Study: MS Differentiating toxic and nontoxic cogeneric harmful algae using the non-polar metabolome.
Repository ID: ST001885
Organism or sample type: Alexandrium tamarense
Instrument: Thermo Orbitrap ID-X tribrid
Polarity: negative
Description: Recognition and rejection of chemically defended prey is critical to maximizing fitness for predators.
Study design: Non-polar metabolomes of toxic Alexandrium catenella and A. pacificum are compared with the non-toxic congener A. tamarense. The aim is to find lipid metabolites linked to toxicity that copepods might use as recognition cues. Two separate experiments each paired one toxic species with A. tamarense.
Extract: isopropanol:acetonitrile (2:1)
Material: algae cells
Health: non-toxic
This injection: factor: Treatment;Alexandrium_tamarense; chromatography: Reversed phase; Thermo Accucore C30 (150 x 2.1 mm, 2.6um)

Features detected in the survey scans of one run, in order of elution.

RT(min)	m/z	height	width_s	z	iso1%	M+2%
0.81	407.102	2.6e5	5	-	-	-
0.81	326.065	2.4e5	7	-	-	-
0.81	520.151	1.9e5	3	-	-	-
0.81	939.642	1.6e5	11	-	-	-
0.81	313.129	1.5e5	9	-	-	-
0.81	403.117	1.4e5	4	-	-	-
0.81	293.070	1.4e5	9	-	-	-
0.81	432.142	1.4e5	9	-	-	-
0.81	332.150	1.3e5	4	-	-	-
0.81	533.225	1.3e5	4	-	-	-
0.81	210.951	1.2e5	7	-	-	-
0.81	443.148	1.1e5	5	-	-	-
0.81	333.111	1.1e5	5	-	-	-
0.81	331.115	1.0e5	11	-	-	-
0.81	263.070	1.0e5	3	-	-	-
0.81	365.101	1.0e5	5	-	-	-
0.81	320.045	1.0e5	4	-	-	-
0.82	467.160	5.0e5	3	-	-	-
0.82	379.116	4.0e5	7	-	-	-
0.82	173.030	4.0e5	9	1	22	-
0.82	307.096	3.4e5	7	-	-	-
0.82	361.142	3.3e5	5	-	-	-
0.82	341.124	2.6e5	6	-	-	-
0.82	280.047	2.3e5	2	-	-	-
0.82	471.180	2.1e5	10	-	-	-
0.82	391.153	2.1e5	9	-	-	-
0.82	371.126	1.9e5	9	-	-	-
0.82	407.111	1.9e5	7	-	-	-
0.82	381.113	1.8e5	4	-	-	-
0.82	517.186	1.8e5	9	-	-	-
0.82	192.067	1.7e5	9	-	-	-
0.82	253.109	1.7e5	9	-	-	-
0.82	877.371	1.7e5	4	1	75	-
0.82	613.226	1.6e5	4	-	-	-
0.82	785.300	1.6e5	4	-	-	-
0.82	471.243	1.5e5	6	-	-	-
0.82	509.171	1.5e5	3	-	-	-
0.82	489.190	1.4e5	9	-	-	-
0.82	401.137	1.4e5	9	-	-	-
0.82	187.083	1.3e5	10	-	-	-
0.82	291.124	1.3e5	10	-	-	-
0.82	399.122	1.3e5	4	-	-	-
0.82	345.147	1.2e5	3	-	-	-
0.82	749.331	1.2e5	6	-	-	-
0.82	441.133	1.2e5	5	-	-	-
0.82	257.945	1.2e5	6	-	-	-
0.82	425.139	1.2e5	6	-	-	-
0.82	342.119	1.1e5	3	-	-	-
0.82	408.143	1.1e5	4	-	-	-
0.82	369.111	1.1e5	6	-	-	-
0.82	228.964	1.0e5	10	-	-	-
0.82	164.839	9.9e4	4	-	-	-
0.82	321.111	9.8e4	6	-	-	-
0.82	759.360	9.8e4	5	-	-	-
0.82	358.115	9.8e4	4	-	-	-
0.82	373.124	9.6e4	4	-	-	-
0.83	160.843	3.4e5	7	-	-	-
0.83	423.143	2.9e5	8	-	-	-
0.83	403.153	2.6e5	10	-	-	-
0.83	421.127	2.5e5	5	-	-	-
0.83	466.186	2.3e5	7	-	-	-
0.83	415.138	2.2e5	4	-	-	-
0.83	166.833	1.9e5	8	-	-	-
0.83	299.866	1.7e5	10	-	-	-
0.83	705.297	1.7e5	8	-	-	-
0.83	499.175	1.7e5	8	-	-	-
0.83	732.324	1.6e5	8	-	-	-
0.83	307.119	1.5e5	9	-	-	-
0.83	433.164	1.4e5	11	-	-	-
0.83	1049.445	1.4e5	3	-	-	-
0.83	485.196	1.3e5	10	-	-	-
0.83	402.917	1.3e5	14	-	-	-
0.83	425.159	1.3e5	4	-	-	-
0.83	309.093	1.2e5	5	-	-	-
0.83	371.171	1.2e5	10	-	-	-
0.83	335.127	1.1e5	7	-	-	-
0.83	361.106	1.0e5	8	-	-	-
0.83	379.107	1.0e5	4	-	-	-
0.84	279.124	1.8e5	8	-	-	-
0.84	375.158	1.5e5	8	-	-	-
0.84	298.943	1.4e5	6	-	-	-
0.84	742.353	1.4e5	13	-	-	-
0.84	393.168	1.3e5	10	-	-	-
0.84	417.169	1.2e5	7	-	-	-
0.84	765.326	1.1e5	4	-	-	-
0.84	940.645	1.0e5	11	-	-	-
0.84	413.174	9.8e4	9	-	-	-
0.85	507.157	2.7e5	8	1	35	65
0.85	483.180	2.4e5	7	-	-	-
0.85	393.132	2.0e5	8	-	-	-
0.85	419.148	1.8e5	9	-	-	-
0.85	167.002	1.7e5	10	-	-	-
0.85	763.310	1.7e5	6	-	-	-
0.85	451.138	1.7e5	6	-	-	-
0.85	406.128	1.7e5	7	-	-	-
0.85	353.137	1.6e5	9	-	-	-
0.85	205.027	1.2e5	7	-	-	-
0.85	409.127	1.2e5	7	-	-	-
0.85	399.158	1.2e5	10	-	-	-
0.85	375.121	1.1e5	4	-	-	-
